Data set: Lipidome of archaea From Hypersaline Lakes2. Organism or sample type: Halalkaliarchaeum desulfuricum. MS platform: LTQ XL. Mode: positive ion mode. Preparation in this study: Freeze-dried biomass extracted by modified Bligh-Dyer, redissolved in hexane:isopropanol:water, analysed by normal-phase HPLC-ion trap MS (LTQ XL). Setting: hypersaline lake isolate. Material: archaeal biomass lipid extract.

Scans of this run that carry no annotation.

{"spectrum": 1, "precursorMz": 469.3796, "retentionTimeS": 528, "msms": [[233.119,73],[237.956,76],[283.342,240],[285.357,111],[315.222,428],[316.219,66],[323.349,63],[341.254,94],[363.307,67],[397.112,108],[398.898,81],[401.418,67],[407.409,83],[408.421,69],[409.419,122],[410.451,98],[423.344,63],[424.440,64],[431.280,71],[433.315,185],[434.447,54],[435.287,122],[449.322,532],[450.495,494],[451.385,999],[452.316,271],[453.171,141],[467.416,493]]}

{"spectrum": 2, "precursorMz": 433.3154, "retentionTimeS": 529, "msms": [[155.071,71],[215.199,80],[217.187,80],[233.190,55],[239.241,72],[241.006,153],[291.126,90],[306.943,58],[327.161,95],[333.315,86],[345.204,174],[357.126,88],[371.425,164],[373.295,362],[374.380,132],[375.434,87],[387.863,61],[389.387,125],[395.420,141],[397.237,120],[399.283,193],[413.389,409],[414.380,219],[415.394,670],[416.378,215],[417.385,304],[418.249,72],[431.428,999]]}

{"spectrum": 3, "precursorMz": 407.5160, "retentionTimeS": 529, "msms": [[133.143,51],[239.188,88],[360.395,999],[361.425,243],[389.440,24],[405.354,27]]}

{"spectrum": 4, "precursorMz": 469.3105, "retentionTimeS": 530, "msms": [[133.117,82],[199.160,76],[237.236,78],[251.274,239],[283.206,231],[284.299,122],[285.325,94],[286.264,79],[315.235,399],[325.264,94],[337.135,74],[341.397,91],[363.330,82],[397.378,184],[399.486,87],[401.387,106],[407.298,171],[408.302,72],[410.460,78],[424.448,83],[433.363,103],[435.346,100],[449.350,374],[450.440,541],[451.390,999],[452.438,420],[453.389,114],[467.299,301]]}

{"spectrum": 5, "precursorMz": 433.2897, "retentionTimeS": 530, "msms": [[155.153,88],[195.244,99],[215.221,163],[267.331,93],[291.362,147],[307.212,112],[326.855,291],[329.322,85],[345.243,312],[357.268,179],[371.333,207],[372.249,124],[373.324,445],[374.230,178],[375.237,197],[388.383,844],[389.434,187],[396.677,102],[397.403,262],[399.381,220],[400.411,107],[402.071,94],[413.444,716],[415.372,688],[416.322,278],[417.419,364],[418.387,99],[431.402,999]]}

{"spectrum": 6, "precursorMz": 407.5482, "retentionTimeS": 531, "msms": [[133.117,52],[239.292,58],[360.405,999],[361.326,261],[362.407,51],[405.423,37]]}

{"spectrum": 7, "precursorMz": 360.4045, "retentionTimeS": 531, "msms": [[159.142,583],[215.157,208],[293.372,402],[343.601,999],[344.487,614]]}

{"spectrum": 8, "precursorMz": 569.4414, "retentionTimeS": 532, "msms": [[197.152,61],[210.956,58],[273.063,43],[277.177,71],[283.346,90],[313.125,59],[340.712,70],[371.293,71],[385.277,46],[453.537,45],[467.438,77],[483.378,61],[494.606,52],[509.451,84],[510.458,80],[511.440,48],[512.518,154],[523.481,42],[532.470,106],[533.485,97],[534.478,95],[535.444,55],[549.501,366],[550.527,999],[551.492,541],[552.512,316],[553.486,171],[567.492,289]]}

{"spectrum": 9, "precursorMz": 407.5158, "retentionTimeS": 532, "msms": [[239.271,47],[360.416,999],[361.396,243],[362.340,25],[405.386,28]]}

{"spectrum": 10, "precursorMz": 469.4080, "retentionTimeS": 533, "msms": [[219.139,99],[225.214,88],[239.212,100],[249.281,120],[251.255,91],[267.216,96],[277.148,85],[283.328,331],[284.134,132],[285.312,119],[313.283,82],[315.358,490],[316.279,97],[341.305,92],[363.223,112],[393.332,80],[401.777,100],[407.450,97],[409.342,143],[411.358,137],[421.252,90],[433.494,132],[434.402,145],[449.411,541],[450.485,676],[451.375,999],[452.385,429],[467.447,505]]}

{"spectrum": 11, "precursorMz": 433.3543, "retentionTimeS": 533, "msms": [[155.086,111],[173.075,116],[203.163,87],[215.175,96],[240.918,123],[251.292,96],[259.112,95],[289.138,93],[293.226,108],[305.274,94],[326.938,313],[345.249,412],[347.309,100],[371.291,205],[372.885,319],[374.265,205],[375.360,203],[388.360,542],[389.440,177],[395.266,158],[399.124,199],[413.301,622],[414.356,330],[415.322,639],[416.325,420],[417.388,531],[418.415,94],[431.422,999]]}

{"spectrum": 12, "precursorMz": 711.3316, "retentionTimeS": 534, "msms": [[215.161,12],[277.227,41],[281.178,36],[367.308,219],[368.405,50],[406.341,23],[415.448,125],[453.259,376],[454.409,103],[455.368,61],[456.382,20],[457.460,17],[479.397,15],[501.700,13],[539.313,342],[540.509,66],[541.496,18],[625.375,491],[626.424,118],[627.428,34],[676.231,12],[691.622,35],[692.441,33],[693.666,22],[694.609,36],[695.391,24],[709.371,187],[711.337,999]]}
